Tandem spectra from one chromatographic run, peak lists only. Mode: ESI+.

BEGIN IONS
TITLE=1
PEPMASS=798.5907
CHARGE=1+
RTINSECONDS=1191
184.0102 999
184.9916 188
186.0522 31
656.4794 29
738.4594 20
739.4303 23
754.4540 159
755.4481 62
798.5797 38
END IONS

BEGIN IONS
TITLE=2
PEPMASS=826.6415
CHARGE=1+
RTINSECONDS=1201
184.0936 164
414.2141 38
462.4601 57
464.4045 201
465.4412 60
538.0642 60
541.2617 64
603.5602 135
634.3175 40
643.5987 61
662.7118 35
741.6167 48
766.4763 210
767.4503 999
768.5595 938
794.6005 68
795.5670 35
797.5048 41
807.6385 46
808.6219 178
809.5353 48
814.4814 35
END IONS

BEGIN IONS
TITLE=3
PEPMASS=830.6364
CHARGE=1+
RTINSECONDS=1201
104.9365 35
146.9816 247
165.0071 29
184.0735 383
189.0791 32
225.1910 30
382.9499 36
394.1984 37
416.3411 30
445.2713 68
625.5201 47
646.5543 179
647.5630 999
771.5576 239
808.7372 36
END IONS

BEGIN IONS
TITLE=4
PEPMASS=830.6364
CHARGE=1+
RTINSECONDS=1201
504.3999 29
647.4788 139
770.4968 67
771.4431 999
772.5689 270
790.4662 46
794.4702 31
END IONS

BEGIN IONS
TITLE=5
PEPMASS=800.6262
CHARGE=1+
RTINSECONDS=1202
184.0094 155
184.9835 36
464.4182 42
676.5803 25
741.8665 128
742.5852 999
770.3708 27
771.3607 54
END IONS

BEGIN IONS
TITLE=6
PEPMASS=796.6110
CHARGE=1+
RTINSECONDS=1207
184.0602 999
185.0556 179
186.1001 26
612.5399 24
736.5139 110
737.5413 39
END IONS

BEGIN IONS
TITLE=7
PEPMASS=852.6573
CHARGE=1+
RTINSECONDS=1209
344.2723 37
371.3767 36
464.5233 39
478.4147 90
490.3837 95
551.6360 132
711.4982 34
763.4111 46
767.6472 77
770.5272 56
789.6445 62
790.5529 35
791.8010 110
792.5699 90
793.8184 460
794.6401 999
799.8014 80
801.6210 34
809.6562 182
832.6725 134
834.5185 165
843.2997 81
END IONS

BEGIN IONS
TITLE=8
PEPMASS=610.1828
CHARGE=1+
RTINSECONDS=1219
147.0656 38
149.0450 152
221.0845 311
239.0953 100
266.9992 98
281.0512 194
285.0099 228
299.0619 143
326.9661 23
344.9774 36
355.0703 999
400.9849 154
415.0371 109
418.9953 50
489.0563 25
END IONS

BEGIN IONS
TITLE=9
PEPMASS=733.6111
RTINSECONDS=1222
184.0487 999
185.1734 294
186.2020 110
715.0526 20
715.7182 167
END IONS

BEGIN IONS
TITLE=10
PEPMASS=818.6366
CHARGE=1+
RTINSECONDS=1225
184.0419 104
633.5466 37
758.5530 51
759.5546 108
760.5504 999
END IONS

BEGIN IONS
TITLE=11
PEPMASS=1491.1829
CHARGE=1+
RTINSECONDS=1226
713.5747 24
731.5686 566
745.5279 31
760.5454 955
774.5509 93
884.5038 25
943.5529 999
END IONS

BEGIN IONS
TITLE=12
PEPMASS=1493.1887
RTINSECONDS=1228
714.5151 40
731.4791 418
732.4956 616
733.6021 278
760.4901 503
761.4960 959
762.5405 547
774.5608 57
775.4961 78
776.5896 45
864.5420 24
885.5380 20
915.8269 28
943.5781 412
944.5396 999
945.5332 656
1434.0854 37
END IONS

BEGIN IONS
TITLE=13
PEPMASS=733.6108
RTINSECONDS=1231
124.9995 29
184.0733 999
185.0769 267
186.0777 106
END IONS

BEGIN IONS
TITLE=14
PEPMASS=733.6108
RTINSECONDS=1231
184.0372 999
185.0070 298
186.0264 110
715.5638 158
END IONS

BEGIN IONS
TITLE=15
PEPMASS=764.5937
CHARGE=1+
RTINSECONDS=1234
124.9999 34
184.0735 999
185.0770 443
186.0778 455
187.0815 108
504.3449 22
END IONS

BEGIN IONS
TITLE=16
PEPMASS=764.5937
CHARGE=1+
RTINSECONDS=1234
183.9760 999
184.9682 460
185.9960 423
186.9800 86
499.3481 24
623.6504 59
636.9789 37
705.5117 48
END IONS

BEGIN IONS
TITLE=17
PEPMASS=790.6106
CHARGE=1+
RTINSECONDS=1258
124.9999 39
184.0734 999
185.0770 425
186.0778 413
187.0815 78
END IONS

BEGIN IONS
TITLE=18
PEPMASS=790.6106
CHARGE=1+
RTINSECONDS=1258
184.0426 999
185.0640 469
186.0659 405
187.0216 105
527.4443 21
649.0060 25
747.3344 27
END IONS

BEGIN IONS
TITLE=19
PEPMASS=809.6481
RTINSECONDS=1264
124.9998 25
146.9819 229
184.0734 999
603.5356 67
604.5392 56
625.5168 216
626.5204 202
749.5089 140
750.5140 134
END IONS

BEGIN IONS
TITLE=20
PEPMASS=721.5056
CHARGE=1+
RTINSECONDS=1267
122.1550 55
128.0597 61
184.0737 999
207.9456 55
227.7413 64
275.0274 55
280.3001 519
281.3037 170
291.2850 63
316.7283 58
321.7083 71
371.7036 61
427.3466 53
428.9482 60
502.2749 62
END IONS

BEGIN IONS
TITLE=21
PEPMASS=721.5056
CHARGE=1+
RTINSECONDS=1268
184.0582 696
185.0451 73
186.0466 58
280.3220 999
284.3174 72
345.3107 65
381.2327 109
418.2581 101
465.5693 54
493.7410 92
547.0972 92
578.6265 57
580.6234 322
596.6616 277
597.5878 236
622.4681 92
635.5404 62
661.4438 132
663.1631 246
685.5410 56
703.4799 253
704.5605 75
END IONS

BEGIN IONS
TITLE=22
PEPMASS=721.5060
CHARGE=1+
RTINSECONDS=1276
124.9999 32
184.0735 999
185.0771 275
186.0778 146
END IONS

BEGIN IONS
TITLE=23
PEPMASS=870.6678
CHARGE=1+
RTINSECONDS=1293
488.3473 20
490.3161 29
687.6240 22
751.5596 35
811.3705 172
812.5122 999
852.5322 24
END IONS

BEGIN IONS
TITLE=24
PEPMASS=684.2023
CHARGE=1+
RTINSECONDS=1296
147.0659 67
149.0450 292
167.0556 38
207.0326 77
221.0845 461
223.0639 63
225.0431 297
239.0951 157
266.9991 96
281.0514 195
285.0100 174
295.1030 34
299.0620 146
324.9865 27
341.0179 999
355.0703 708
359.0288 798
400.9847 154
415.0378 34
418.9951 50
429.0887 419
475.0032 80
END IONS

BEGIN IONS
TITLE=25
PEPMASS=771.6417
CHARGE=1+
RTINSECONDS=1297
184.0242 999
184.8930 39
630.5235 102
710.5842 24
711.4919 154
712.4642 44
753.5220 130
END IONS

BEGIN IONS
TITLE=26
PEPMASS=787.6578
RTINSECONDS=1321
183.9824 999
185.0256 253
186.1258 71
727.6382 31
768.5930 57
769.6262 207
END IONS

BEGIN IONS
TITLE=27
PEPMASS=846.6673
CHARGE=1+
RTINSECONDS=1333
661.7425 153
786.7267 30
787.5597 165
788.6124 999
END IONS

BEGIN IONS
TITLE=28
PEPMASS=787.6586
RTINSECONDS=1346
184.0259 999
185.0237 235
186.0301 48
768.7462 32
769.6238 227
END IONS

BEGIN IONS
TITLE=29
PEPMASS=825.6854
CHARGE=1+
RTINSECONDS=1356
184.0183 999
184.9195 36
642.6264 21
765.5438 60
766.5071 105
795.4100 58
796.2286 39
807.6311 235
END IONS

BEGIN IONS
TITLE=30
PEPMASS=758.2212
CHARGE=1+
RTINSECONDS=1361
147.0656 169
149.0450 707
167.0555 89
184.0735 795
207.0325 95
221.0846 502
223.0646 43
225.0432 338
239.0953 161
266.9990 76
281.0514 999
285.0101 149
299.0620 779
326.9663 131
341.0179 741
344.9767 200
355.0701 429
359.0288 578
400.9846 58
415.0372 551
429.0889 147
475.0038 76
END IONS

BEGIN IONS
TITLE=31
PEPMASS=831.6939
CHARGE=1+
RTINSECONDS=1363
184.0417 999
184.9184 21
385.3338 26
386.2252 26
446.3182 128
447.3116 124
575.4753 36
772.4668 48
801.8470 47
802.6907 26
813.6183 406
END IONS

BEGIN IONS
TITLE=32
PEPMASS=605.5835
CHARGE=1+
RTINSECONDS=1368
264.2692 91
265.2610 72
267.1721 20
282.2277 20
299.1993 814
300.2802 48
345.2734 44
346.2944 766
569.4821 81
570.4757 999
586.6174 35
587.6470 346
588.5019 934
END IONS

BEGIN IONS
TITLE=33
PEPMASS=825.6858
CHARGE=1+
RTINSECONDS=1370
184.0291 999
184.8591 38
642.6383 22
765.5670 57
766.5750 126
796.2976 48
807.6711 233
END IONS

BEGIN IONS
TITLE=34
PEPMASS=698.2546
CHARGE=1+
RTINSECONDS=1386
147.0657 133
149.0450 490
167.0556 67
207.0326 203
209.0118 36
221.0846 999
225.0432 645
239.0952 337
281.0513 406
295.1033 341
299.0620 293
313.1138 43
341.0171 24
355.0704 96
369.1221 147
END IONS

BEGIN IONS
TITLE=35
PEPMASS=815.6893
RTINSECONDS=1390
184.0127 999
184.9865 272
185.9950 90
796.8877 52
797.6453 297
END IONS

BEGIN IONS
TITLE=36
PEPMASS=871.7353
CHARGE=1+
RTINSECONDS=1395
220.1095 112
528.7690 30
573.6916 41
574.7951 41
655.5476 34
683.6736 41
686.5116 63
688.4479 999
689.4649 280
752.6833 65
794.6130 66
808.0302 60
811.5677 42
812.4835 684
813.6016 763
825.5260 112
826.6370 42
835.7568 91
837.4210 73
845.8217 105
853.6776 147
854.6530 194
END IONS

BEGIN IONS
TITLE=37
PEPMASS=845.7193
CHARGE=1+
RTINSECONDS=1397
183.9566 377
268.1283 163
530.1989 481
531.0303 80
607.4465 73
630.7129 295
631.6566 151
632.6724 79
638.4590 76
661.9535 57
760.7526 64
761.6985 170
786.7108 71
789.3224 82
806.8518 116
816.0192 272
816.6796 149
817.3368 55
827.5933 549
828.2874 54
836.5538 999
837.3694 169
END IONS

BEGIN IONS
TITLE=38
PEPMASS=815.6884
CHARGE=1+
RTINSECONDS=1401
184.0240 999
185.0061 291
186.0672 92
797.5893 301
END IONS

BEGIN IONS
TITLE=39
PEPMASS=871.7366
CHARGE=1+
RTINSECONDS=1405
104.1070 84
124.9999 52
135.9066 26
184.0735 999
185.0771 179
186.0776 72
188.2006 29
224.0010 31
265.7555 28
268.1321 170
321.3066 34
378.4562 26
559.7801 30
652.5673 29
677.3836 31
688.5362 76
END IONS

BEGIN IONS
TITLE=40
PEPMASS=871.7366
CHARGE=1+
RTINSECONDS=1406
184.0844 231
186.1191 65
268.1449 656
635.3847 226
687.5107 126
688.5479 999
689.5966 190
784.4281 71
786.5626 88
787.6221 733
795.6868 127
809.9274 141
811.7358 105
812.5438 875
813.5654 607
825.6074 256
826.4637 105
835.6468 117
836.7079 109
839.8981 60
852.9031 188
853.7854 457
END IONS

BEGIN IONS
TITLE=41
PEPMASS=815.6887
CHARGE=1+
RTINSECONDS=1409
184.0471 999
185.0203 268
186.0518 85
797.6992 257
END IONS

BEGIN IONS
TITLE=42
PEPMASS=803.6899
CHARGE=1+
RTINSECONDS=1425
184.0274 999
184.9753 181
185.9557 35
784.6742 212
785.6827 106
END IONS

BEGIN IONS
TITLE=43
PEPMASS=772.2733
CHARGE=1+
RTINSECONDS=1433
147.0656 123
149.0450 474
167.0557 62
184.0735 209
207.0326 159
209.0116 50
221.0845 999
225.0431 595
239.0952 332
281.0512 364
285.0098 30
295.1032 245
299.0620 270
313.1128 22
341.0190 21
355.0701 110
369.1219 104
612.6076 47
630.6235 22
END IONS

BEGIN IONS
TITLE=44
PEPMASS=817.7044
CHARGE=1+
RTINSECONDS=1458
183.9878 999
185.0238 259
186.0051 105
799.6036 290
END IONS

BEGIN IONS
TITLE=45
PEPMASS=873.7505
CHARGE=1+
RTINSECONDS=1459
184.0920 77
495.3643 93
502.5629 83
615.4900 242
635.3958 357
670.7726 106
690.3023 612
691.5705 81
704.7811 97
813.6614 372
814.7222 316
815.5924 556
827.5934 112
830.9214 87
837.6924 260
838.6617 190
841.8329 76
843.3808 150
845.1010 90
853.9545 90
855.4737 999
856.5034 396
END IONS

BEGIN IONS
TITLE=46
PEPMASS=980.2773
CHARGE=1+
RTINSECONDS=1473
147.0657 166
149.0449 741
167.0554 117
207.0324 148
221.0845 864
225.0431 576
239.0953 275
266.9991 145
281.0514 999
285.0098 332
295.1033 64
299.0619 735
326.9653 100
341.0178 892
344.9769 162
355.0701 874
359.0287 672
400.9849 193
415.0369 464
418.9948 57
429.0883 242
475.0038 94
END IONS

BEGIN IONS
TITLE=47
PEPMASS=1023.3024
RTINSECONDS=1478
554.5556 223
574.3749 212
653.6790 266
708.0792 246
739.6885 232
839.7682 352
853.7864 759
890.6641 183
897.4839 641
906.8632 284
916.8458 249
934.0699 372
936.1580 319
938.7529 561
941.7250 216
943.6567 278
949.4745 315
963.8817 657
964.8519 578
984.1283 219
1005.0837 999
1005.9299 841
END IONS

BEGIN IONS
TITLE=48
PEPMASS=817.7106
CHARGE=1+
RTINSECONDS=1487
183.9700 999
184.9686 131
185.9973 32
757.5880 60
798.5604 21
799.6665 209
801.5954 27
END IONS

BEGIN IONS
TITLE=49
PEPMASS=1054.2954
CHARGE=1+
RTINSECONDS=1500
147.0658 193
149.0449 657
167.0555 97
207.0328 139
209.0120 61
221.0845 888
225.0430 536
239.0953 265
266.9991 183
281.0514 902
285.0096 425
299.0619 707
326.9661 124
341.0178 667
344.9773 174
355.0700 999
359.0287 480
400.9839 201
415.0370 395
418.9952 69
429.0889 130
475.0054 66
END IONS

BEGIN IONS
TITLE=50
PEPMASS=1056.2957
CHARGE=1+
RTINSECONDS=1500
149.0449 999
207.0330 250
221.0846 969
222.0841 216
225.0431 645
239.0955 211
266.9988 187
281.0515 944
282.0513 279
283.0485 173
285.0094 393
299.0622 703
300.0618 199
341.0179 507
343.0144 201
344.9746 170
355.0699 967
356.0697 359
357.0673 305
359.0284 393
360.0270 183
415.0370 274
END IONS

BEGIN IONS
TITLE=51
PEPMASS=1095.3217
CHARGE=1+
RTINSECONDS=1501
402.2988 307
431.2956 196
435.2836 293
620.8564 262
758.5073 204
785.5007 574
786.6666 409
787.5741 217
813.6332 999
814.5371 206
865.8135 333
878.6754 289
905.6021 366
959.5457 262
1009.6847 753
1034.0035 388
1039.1985 229
1057.6123 235
1074.0592 227
1074.7952 976
1076.7390 793
1077.6620 939
END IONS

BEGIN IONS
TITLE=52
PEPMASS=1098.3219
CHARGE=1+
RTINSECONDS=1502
680.7405 132
685.4734 161
730.5682 155
731.5493 143
750.7764 156
780.7343 192
826.9192 153
835.8400 195
870.8543 130
965.5695 133
997.9740 209
1000.0786 145
1012.7013 159
1013.7326 498
1036.2758 136
1038.1293 217
1038.9673 422
1039.7014 168
1067.2417 158
1075.9237 293
1079.9006 999
1080.9059 657
END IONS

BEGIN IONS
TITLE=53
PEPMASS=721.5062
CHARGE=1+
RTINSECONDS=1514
111.0424 102
176.1201 120
184.0737 999
208.8850 112
225.2027 125
308.2936 261
309.2971 276
340.9097 134
343.0563 189
369.1974 152
375.4173 157
397.2747 700
469.1971 705
501.8199 118
589.1122 156
595.3377 387
END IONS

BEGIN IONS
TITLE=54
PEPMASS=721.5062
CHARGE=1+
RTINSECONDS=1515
308.3006 70
397.2799 365
442.6624 69
454.4490 118
455.4515 70
469.2659 80
591.3769 62
593.5001 69
594.3609 96
595.2460 714
597.5258 93
632.6696 57
635.8378 68
636.6361 130
660.7756 85
661.5068 300
663.4136 115
685.4567 134
686.4123 81
702.5901 652
703.5760 999
704.5345 421
END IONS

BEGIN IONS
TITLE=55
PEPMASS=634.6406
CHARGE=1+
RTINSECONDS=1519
252.2690 91
253.2724 116
254.2762 36
264.2689 774
265.2722 999
266.2752 261
282.2796 166
283.2827 237
284.2852 66
368.3894 84
369.3920 28
616.6380 161
634.6437 54
END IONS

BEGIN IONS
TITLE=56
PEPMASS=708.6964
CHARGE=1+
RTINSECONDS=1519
227.1921 43
411.3939 104
437.4253 36
523.5652 48
529.6776 62
581.7814 81
623.9399 37
631.2968 47
632.7098 851
647.5565 62
648.6483 53
650.6418 999
654.6036 82
660.4139 34
662.6694 32
663.6777 111
672.6755 63
673.6317 187
680.3776 38
690.6107 427
691.5493 134
692.3825 41
END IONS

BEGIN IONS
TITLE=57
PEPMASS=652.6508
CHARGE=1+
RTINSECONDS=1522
266.2847 58
268.2996 25
280.3000 103
284.2949 132
298.3106 206
302.3067 30
311.2946 25
316.3211 48
354.3737 95
368.3883 63
616.6387 58
634.6498 999
END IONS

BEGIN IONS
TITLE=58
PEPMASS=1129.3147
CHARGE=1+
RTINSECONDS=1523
147.0655 235
149.0449 912
221.0845 999
222.0857 241
225.0432 567
239.0953 338
266.9996 235
281.0513 812
282.0524 230
285.0099 460
299.0626 561
300.0619 207
341.0181 744
342.0190 282
343.0162 275
355.0704 917
356.0718 360
357.0676 311
359.0287 559
360.0287 290
400.9843 192
415.0364 205
END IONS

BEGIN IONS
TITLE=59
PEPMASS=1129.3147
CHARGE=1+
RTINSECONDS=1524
147.0656 250
149.0449 833
207.0323 254
221.0845 999
222.0848 209
225.0428 752
239.0954 382
266.9995 307
281.0515 955
282.0518 279
285.0100 509
299.0621 699
300.0615 180
341.0179 820
342.0176 342
355.0703 933
356.0701 423
359.0293 657
360.0284 268
400.9860 257
415.0384 212
416.0361 163
END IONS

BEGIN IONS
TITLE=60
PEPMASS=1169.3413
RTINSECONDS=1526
385.0739 119
490.4588 98
562.4891 177
663.5607 228
761.4980 83
792.5437 340
826.9250 98
842.9255 249
850.9498 188
994.8021 515
1035.7750 141
1043.1432 221
1053.4954 109
1055.8606 114
1100.1129 187
1108.1549 319
1116.7714 105
1133.1593 213
1142.9120 293
1150.8871 999
1151.6633 798
1152.3136 155
END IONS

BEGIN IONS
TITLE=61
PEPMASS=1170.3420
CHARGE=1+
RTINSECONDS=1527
429.2016 93
433.7756 240
701.5945 119
799.6511 143
805.7381 201
809.8813 129
837.8652 234
839.0197 112
845.8272 106
908.2238 266
913.8354 175
920.9730 610
1014.2884 201
1081.9497 195
1114.4370 213
1120.8584 136
1129.8665 259
1135.9307 169
1140.3293 276
1153.7974 237
1154.8740 999
1163.0358 493
END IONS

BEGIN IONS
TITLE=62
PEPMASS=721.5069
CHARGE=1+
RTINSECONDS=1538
146.9808 66
184.0733 366
197.2374 60
249.0205 76
251.2264 59
343.0558 490
469.1960 999
562.3486 59
595.3369 971
628.7175 55
660.5997 65
686.7431 65
END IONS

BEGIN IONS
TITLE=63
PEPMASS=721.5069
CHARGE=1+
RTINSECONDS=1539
397.2986 43
467.2744 23
469.1970 118
521.2805 29
547.2545 30
580.4714 25
595.2990 999
596.3815 58
597.4889 39
607.2952 35
636.7878 39
647.3205 30
661.5033 154
662.8997 58
663.6154 38
677.4677 31
685.5392 62
686.6933 47
702.6822 140
703.6752 366
704.5981 131
711.9617 25
END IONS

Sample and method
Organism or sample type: Homo sapiens
Acquired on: LTQ Velos ETD
Study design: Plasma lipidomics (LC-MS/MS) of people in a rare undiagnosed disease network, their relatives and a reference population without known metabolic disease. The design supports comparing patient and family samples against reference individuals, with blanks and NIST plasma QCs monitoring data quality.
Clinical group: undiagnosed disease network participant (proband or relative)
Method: LC-MS/MS lipidomics positive mode
Material: blood plasma
Dataset: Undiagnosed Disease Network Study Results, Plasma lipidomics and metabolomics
